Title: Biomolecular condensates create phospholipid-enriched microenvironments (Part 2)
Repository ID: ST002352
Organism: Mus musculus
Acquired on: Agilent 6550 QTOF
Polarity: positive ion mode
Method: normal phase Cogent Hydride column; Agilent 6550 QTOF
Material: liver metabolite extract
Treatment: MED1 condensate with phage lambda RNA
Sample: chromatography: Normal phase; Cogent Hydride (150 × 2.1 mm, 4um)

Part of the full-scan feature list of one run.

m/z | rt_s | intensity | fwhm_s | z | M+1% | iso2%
225.1 | 1445 | 1.1e4 | 19 | - | - | -
280.0 | 1447 | 2.6e4 | 191 | - | - | -
279.0 | 1447 | 1.4e4 | 119 | - | - | -
340.0 | 1450 | 1.7e4 | 163 | - | - | -
435.0 | 1455 | 1.2e4 | 132 | - | - | -
383.3 | 1456 | 1.1e4 | 9 | - | - | -
310.1 | 1457 | 2.0e4 | 164 | - | - | -
306.1 | 1457 | 1.6e4 | 112 | - | - | -
317.1 | 1464 | 1.2e4 | 17 | - | - | -
262.0 | 1494 | 1.3e4 | 11 | - | - | -
247.1 | 1508 | 2.5e4 | 139 | - | - | -
296.1 | 1519 | 2.4e4 | 118 | - | - | -
331.1 | 1544 | 1.1e4 | 6 | - | - | -
177.1 | 1565 | 8.9e3 | 31 | - | - | -
331.1 | 1567 | 1.2e4 | 32 | - | - | -
189.1 | 1573 | 8.8e3 | 26 | - | - | -
342.2 | 1574 | 7.1e3 | 12 | - | - | -
225.1 | 1577 | 7.6e3 | 15 | - | - | -
60.1 | 1578 | 7.2e3 | 18 | - | - | -
163.1 | 1579 | 1.0e4 | 29 | - | - | -
173.1 | 1580 | 9.0e3 | 15 | - | - | -
420.3 | 1580 | 6.2e3 | 13 | - | - | -
239.1 | 1581 | 6.4e3 | 11 | - | - | -
337.1 | 1583 | 1.2e4 | 15 | - | - | -
149.0 | 1584 | 6.1e3 | 12 | - | - | -
111.1 | 1585 | 3.6e4 | 24 | - | - | -
629.2 | 1585 | 1.3e4 | 10 | - | - | -
345.1 | 1586 | 2.6e4 | 4 | - | - | -
462.1 | 1586 | 1.9e4 | 7 | - | - | -
383.3 | 1586 | 1.1e4 | 33 | 1 | 28 | -
147.1 | 1586 | 6.5e3 | 3 | - | - | -
923.0 | 1586 | 4.2e3 | 11 | - | - | -
117.1 | 1587 | 3.6e4 | 7 | - | - | -
176.1 | 1587 | 2.6e4 | 90 | 1 | 14 | -
149.1 | 1587 | 1.5e4 | 11 | - | - | -
226.2 | 1587 | 6.9e3 | 5 | - | - | -
153.1 | 1587 | 5.1e3 | 6 | - | - | -
247.1 | 1587 | 3.0e3 | 4 | - | - | -
462.4 | 1587 | 2.6e3 | 4 | - | - | -
313.2 | 1587 | 2.1e3 | 4 | - | - | -
313.3 | 1587 | 2.0e3 | 4 | - | - | -
184.1 | 1588 | 2.7e4 | 6 | - | - | -
645.1 | 1588 | 1.6e4 | 5 | 1 | 27 | -
667.1 | 1588 | 5.3e3 | 5 | - | - | -
375.0 | 1588 | 4.9e3 | 4 | - | - | -
411.0 | 1588 | 3.4e3 | 8 | - | - | -
301.2 | 1588 | 3.3e3 | 4 | - | - | -
353.0 | 1589 | 2.6e4 | 7 | 1 | 14 | 10
235.1 | 1589 | 1.1e4 | 5 | - | - | -
391.0 | 1590 | 1.2e4 | 16 | - | - | -
173.1 | 1590 | 9.2e3 | 6 | - | - | -
663.0 | 1590 | 3.1e3 | 7 | - | - | -
143.1 | 1591 | 2.5e4 | 10 | 1 | 13 | -
208.1 | 1591 | 1.5e4 | 4 | - | - | -
212.2 | 1591 | 1.2e4 | 5 | - | - | -
226.2 | 1591 | 1.1e4 | 4 | - | - | -
428.9 | 1591 | 6.8e3 | 12 | - | - | -
217.1 | 1591 | 5.4e3 | 11 | - | - | -
255.2 | 1592 | 1.5e4 | 8 | 1 | 19 | -
209.1 | 1592 | 1.5e4 | 4 | - | - | -
130.1 | 1592 | 1.3e4 | 13 | - | - | -
124.1 | 1592 | 8.5e3 | 4 | - | - | -
122.1 | 1592 | 7.1e3 | 11 | - | - | -
466.9 | 1592 | 5.1e3 | 6 | - | - | -
209.0 | 1592 | 4.7e3 | 9 | - | - | -
123.0 | 1592 | 3.8e3 | 10 | - | - | -
482.9 | 1593 | 3.4e4 | 5 | - | - | -
148.1 | 1593 | 2.9e4 | 3 | - | - | -
580.9 | 1593 | 2.3e4 | 4 | - | - | -
242.3 | 1593 | 2.2e4 | 6 | 1 | 13 | -
678.8 | 1593 | 2.0e4 | 3 | - | - | -
303.1 | 1593 | 2.0e4 | 4 | - | - | -
218.9 | 1593 | 1.9e4 | 4 | 1 | 16 | 19
129.1 | 1593 | 1.9e4 | 13 | - | - | -
284.1 | 1593 | 1.5e4 | 3 | - | - | -
41.0 | 1593 | 1.5e4 | 5 | - | - | -
432.9 | 1593 | 1.5e4 | 8 | - | - | -
278.2 | 1593 | 1.4e4 | 5 | - | - | -
206.1 | 1593 | 1.3e4 | 5 | - | - | -
97.1 | 1593 | 1.3e4 | 3 | - | - | -
446.9 | 1593 | 1.3e4 | 5 | - | - | -
776.8 | 1593 | 1.2e4 | 4 | - | - | -
484.9 | 1593 | 1.1e4 | 5 | - | - | -
680.8 | 1593 | 1.1e4 | 3 | - | - | -
582.9 | 1593 | 9.8e3 | 4 | - | - | -
130.1 | 1593 | 9.6e3 | 6 | - | - | -
102.1 | 1593 | 8.7e3 | 6 | - | - | -
150.1 | 1593 | 8.2e3 | 5 | - | - | -
138.0 | 1593 | 8.0e3 | 6 | - | - | -
185.1 | 1593 | 8.0e3 | 5 | - | - | -
414.9 | 1593 | 7.9e3 | 6 | - | - | -
227.2 | 1593 | 7.7e3 | 7 | - | - | -
421.0 | 1593 | 7.3e3 | 6 | - | - | -
120.9 | 1593 | 7.2e3 | 6 | - | - | -
199.1 | 1593 | 6.9e3 | 7 | - | - | -
220.1 | 1593 | 6.5e3 | 4 | - | - | -
133.1 | 1593 | 6.1e3 | 10 | - | - | -
207.1 | 1593 | 6.1e3 | 8 | - | - | -
162.1 | 1593 | 5.9e3 | 5 | - | - | -
153.1 | 1593 | 5.4e3 | 7 | - | - | -
252.2 | 1593 | 4.7e3 | 5 | - | - | -
564.9 | 1593 | 4.6e3 | 6 | - | - | -
182.1 | 1593 | 4.2e3 | 7 | - | - | -
84.1 | 1593 | 3.9e3 | 13 | - | - | -
248.2 | 1593 | 3.5e3 | 4 | - | - | -
155.1 | 1594 | 3.5e4 | 3 | 1 | 20 | 27
88.1 | 1594 | 2.2e4 | 6 | - | - | -
125.1 | 1594 | 1.9e4 | 6 | - | - | -
193.1 | 1594 | 1.8e4 | 4 | - | - | -
123.1 | 1594 | 1.4e4 | 4 | - | - | -
128.1 | 1594 | 1.4e4 | 6 | - | - | -
192.1 | 1594 | 1.4e4 | 4 | - | - | -
109.1 | 1594 | 1.4e4 | 5 | - | - | -
116.1 | 1594 | 1.3e4 | 4 | - | - | -
383.0 | 1594 | 1.3e4 | 8 | - | - | -
122.1 | 1594 | 1.2e4 | 13 | - | - | -
130.2 | 1594 | 1.2e4 | 5 | - | - | -
233.1 | 1594 | 1.2e4 | 7 | - | - | -
119.1 | 1594 | 1.1e4 | 6 | - | - | -
234.1 | 1594 | 1.1e4 | 7 | - | - | -
161.1 | 1594 | 9.9e3 | 3 | - | - | -
99.1 | 1594 | 9.7e3 | 6 | - | - | -
132.1 | 1594 | 9.5e3 | 3 | - | - | -
167.1 | 1594 | 9.5e3 | 4 | - | - | -
222.2 | 1594 | 9.5e3 | 4 | - | - | -
108.1 | 1594 | 7.4e3 | 3 | - | - | -
169.1 | 1594 | 7.3e3 | 5 | - | - | -
152.1 | 1594 | 7.1e3 | 4 | - | - | -
94.1 | 1594 | 7.0e3 | 4 | - | - | -
205.1 | 1594 | 5.8e3 | 7 | - | - | -
95.1 | 1594 | 5.7e3 | 5 | - | - | -
421.9 | 1594 | 5.6e3 | 14 | - | - | -
164.1 | 1594 | 5.5e3 | 4 | - | - | -
224.2 | 1594 | 5.3e3 | 5 | - | - | -
196.1 | 1594 | 5.2e3 | 7 | - | - | -
214.2 | 1594 | 5.2e3 | 7 | - | - | -
181.1 | 1594 | 5.1e3 | 4 | - | - | -
114.1 | 1594 | 4.9e3 | 7 | - | - | -
164.1 | 1594 | 4.6e3 | 5 | - | - | -
166.1 | 1594 | 4.6e3 | 6 | - | - | -
209.2 | 1594 | 4.5e3 | 4 | - | - | -
151.1 | 1594 | 4.2e3 | 8 | - | - | -
250.1 | 1594 | 4.2e3 | 4 | - | - | -
101.1 | 1594 | 4.1e3 | 10 | - | - | -
168.1 | 1594 | 3.7e3 | 5 | - | - | -
167.2 | 1594 | 3.1e3 | 5 | - | - | -
363.2 | 1594 | 3.0e3 | 12 | - | - | -
240.2 | 1594 | 2.8e3 | 4 | - | - | -
368.0 | 1594 | 2.7e3 | 6 | - | - | -
228.2 | 1594 | 2.4e3 | 6 | - | - | -
124.1 | 1595 | 3.4e4 | 4 | - | - | -
115.1 | 1595 | 2.7e4 | 5 | - | - | -
128.1 | 1595 | 2.1e4 | 5 | - | - | -
110.1 | 1595 | 2.1e4 | 6 | - | - | -
155.1 | 1595 | 1.8e4 | 5 | - | - | -
126.1 | 1595 | 1.7e4 | 5 | - | - | -
142.1 | 1595 | 1.7e4 | 4 | - | - | -
246.2 | 1595 | 1.4e4 | 10 | - | - | -
85.1 | 1595 | 1.4e4 | 4 | - | - | -
850.9 | 1595 | 1.2e4 | 9 | - | - | -
852.9 | 1595 | 7.0e3 | 8 | - | - | -
812.9 | 1595 | 6.7e3 | 11 | - | - | -
168.1 | 1595 | 6.6e3 | 6 | - | - | -
182.2 | 1595 | 5.7e3 | 5 | - | - | -
287.2 | 1595 | 5.3e3 | 16 | - | - | -
142.1 | 1595 | 4.6e3 | 9 | - | - | -
98.1 | 1595 | 4.3e3 | 9 | - | - | -
189.1 | 1595 | 3.5e3 | 7 | - | - | -
269.2 | 1595 | 3.4e3 | 7 | - | - | -
200.1 | 1595 | 3.0e3 | 6 | - | - | -
181.2 | 1595 | 2.9e3 | 6 | - | - | -
205.1 | 1595 | 2.8e3 | 7 | - | - | -
775.0 | 1596 | 1.3e4 | 9 | - | - | -
121.0 | 1596 | 7.9e3 | 5 | - | - | -
164.1 | 1596 | 5.7e3 | 6 | - | - | -
114.1 | 1596 | 4.3e3 | 9 | - | - | -
277.1 | 1596 | 4.3e3 | 13 | - | - | -
814.9 | 1596 | 3.7e3 | 10 | - | - | -
320.2 | 1596 | 3.5e3 | 5 | - | - | -
234.2 | 1596 | 3.5e3 | 6 | - | - | -
298.2 | 1596 | 2.9e3 | 5 | - | - | -
299.2 | 1596 | 2.3e3 | 4 | - | - | -
302.1 | 1596 | 2.3e3 | 6 | - | - | -
354.0 | 1596 | 2.0e3 | 5 | - | - | -
383.3 | 1597 | 1.7e4 | 16 | - | - | -
133.1 | 1597 | 8.3e3 | 4 | - | - | -
180.1 | 1597 | 7.9e3 | 7 | - | - | -
739.0 | 1597 | 5.6e3 | 12 | - | - | -
777.0 | 1597 | 5.2e3 | 10 | - | - | -
227.2 | 1597 | 5.0e3 | 6 | - | - | -
450.3 | 1597 | 4.6e3 | 8 | - | - | -
371.3 | 1597 | 3.8e3 | 5 | - | - | -
834.9 | 1597 | 3.7e3 | 5 | - | - | -
371.3 | 1597 | 3.3e3 | 7 | - | - | -
357.3 | 1597 | 3.3e3 | 4 | - | - | -
297.2 | 1597 | 2.9e3 | 5 | - | - | -
119.1 | 1598 | 2.0e4 | 34 | - | - | -
737.0 | 1598 | 1.5e4 | 9 | 1 | 29 | -
153.1 | 1598 | 1.1e4 | 8 | - | - | -
301.2 | 1598 | 4.3e3 | 8 | - | - | -
273.2 | 1598 | 3.7e3 | 6 | - | - | -
259.2 | 1598 | 3.3e3 | 7 | - | - | -
796.9 | 1598 | 3.3e3 | 5 | - | - | -
348.1 | 1598 | 3.2e3 | 4 | - | - | -
169.1 | 1598 | 2.9e3 | 5 | - | - | -
337.2 | 1598 | 2.9e3 | 6 | - | - | -
245.2 | 1598 | 2.7e3 | 6 | - | - | -
355.3 | 1598 | 2.6e3 | 4 | - | - | -
357.2 | 1598 | 2.5e3 | 6 | - | - | -
355.0 | 1598 | 2.4e3 | 6 | - | - | -
411.4 | 1598 | 2.3e3 | 6 | - | - | -
461.4 | 1599 | 9.6e3 | 35 | 1 | 32 | -
85.0 | 1599 | 6.4e3 | 6 | - | - | -
776.0 | 1599 | 4.2e3 | 6 | - | - | -
329.2 | 1599 | 4.0e3 | 6 | - | - | -
371.2 | 1599 | 3.7e3 | 8 | - | - | -
245.1 | 1599 | 3.6e3 | 8 | - | - | -
299.2 | 1599 | 2.9e3 | 5 | - | - | -
1105.0 | 1599 | 2.8e3 | 4 | - | - | -
291.2 | 1599 | 2.6e3 | 4 | - | - | -
752.0 | 1599 | 2.4e3 | 4 | - | - | -
1069.1 | 1599 | 2.4e3 | 4 | - | - | -
723.0 | 1599 | 2.1e3 | 4 | - | - | -
88.1 | 1600 | 1.1e4 | 7 | - | - | -
384.0 | 1600 | 1.1e4 | 17 | - | - | -
259.1 | 1600 | 8.5e3 | 9 | - | - | -
1029.1 | 1600 | 7.8e3 | 8 | 1 | 43 | -
116.1 | 1600 | 6.3e3 | 6 | - | - | -
759.0 | 1600 | 6.2e3 | 8 | - | - | -
1067.1 | 1600 | 4.6e3 | 7 | - | - | -
327.3 | 1600 | 2.4e3 | 4 | - | - | -
299.3 | 1600 | 2.4e3 | 4 | - | - | -
283.2 | 1600 | 2.3e3 | 7 | - | - | -
699.1 | 1601 | 2.5e4 | 11 | 1 | 23 | 29
129.1 | 1601 | 1.1e4 | 11 | - | - | -
721.0 | 1601 | 8.1e3 | 8 | - | - | -
192.1 | 1601 | 7.9e3 | 12 | - | - | -
191.1 | 1601 | 5.3e3 | 9 | - | - | -
235.1 | 1601 | 4.0e3 | 7 | - | - | -
109.1 | 1601 | 3.6e3 | 9 | - | - | -
462.1 | 1602 | 1.9e4 | 5 | - | - | -
449.3 | 1602 | 1.6e4 | 20 | - | - | -
247.1 | 1602 | 1.5e4 | 9 | - | - | -
85.1 | 1602 | 6.4e3 | 5 | - | - | -
1013.1 | 1602 | 5.2e3 | 7 | - | - | -
384.3 | 1602 | 4.3e3 | 9 | - | - | -
421.3 | 1602 | 4.1e3 | 7 | - | - | -
350.2 | 1603 | 2.2e4 | 7 | - | - | -
991.1 | 1603 | 1.4e4 | 11 | 1 | 36 | -
133.1 | 1603 | 7.0e3 | 7 | - | - | -
215.2 | 1603 | 4.1e3 | 8 | - | - | -
683.1 | 1604 | 1.2e4 | 14 | - | - | -
121.1 | 1609 | 1.0e4 | 13 | - | - | -
269.2 | 1611 | 1.2e4 | 19 | - | - | -
46.1 | 1611 | 1.1e4 | 15 | - | - | -
645.1 | 1612 | 3.6e4 | 67 | - | - | -
204.1 | 1612 | 1.3e4 | 13 | - | - | -
213.2 | 1613 | 1.0e4 | 15 | - | - | -
225.1 | 1619 | 1.5e4 | 25 | - | - | -
222.1 | 1622 | 2.2e4 | 110 | - | - | -
203.1 | 1624 | 1.5e4 | 28 | - | - | -
131.1 | 1624 | 1.4e4 | 17 | - | - | -
310.1 | 1624 | 1.3e4 | 9 | - | - | -
241.2 | 1625 | 1.5e4 | 27 | - | - | -
968.1 | 1626 | 1.7e4 | 44 | - | - | -
325.2 | 1626 | 1.5e4 | 27 | - | - | -
203.1 | 1631 | 1.6e4 | 5 | - | - | -
306.1 | 1631 | 1.5e4 | 7 | - | - | -
310.1 | 1631 | 1.5e4 | 9 | - | - | -
204.1 | 1632 | 1.5e4 | 17 | - | - | -
420.3 | 1637 | 1.5e4 | 40 | - | - | -
190.1 | 1641 | 1.5e4 | 38 | - | - | -
310.1 | 1643 | 1.5e4 | 6 | - | - | -
317.1 | 1644 | 1.7e4 | 56 | - | - | -
239.1 | 1644 | 1.7e4 | 49 | - | - | -
255.2 | 1644 | 1.5e4 | 44 | - | - | -
342.2 | 1648 | 1.6e4 | 52 | - | - | -
317.1 | 1655 | 2.7e4 | 53 | - | - | -
325.2 | 1656 | 1.8e4 | 12 | - | - | -
310.1 | 1660 | 1.7e4 | 9 | - | - | -
317.1 | 1662 | 2.6e4 | 9 | - | - | -
638.1 | 1682 | 1.8e4 | 81 | - | - | -
931.2 | 1712 | 1.8e4 | 10 | - | - | -
310.1 | 1713 | 1.8e4 | 8 | - | - | -
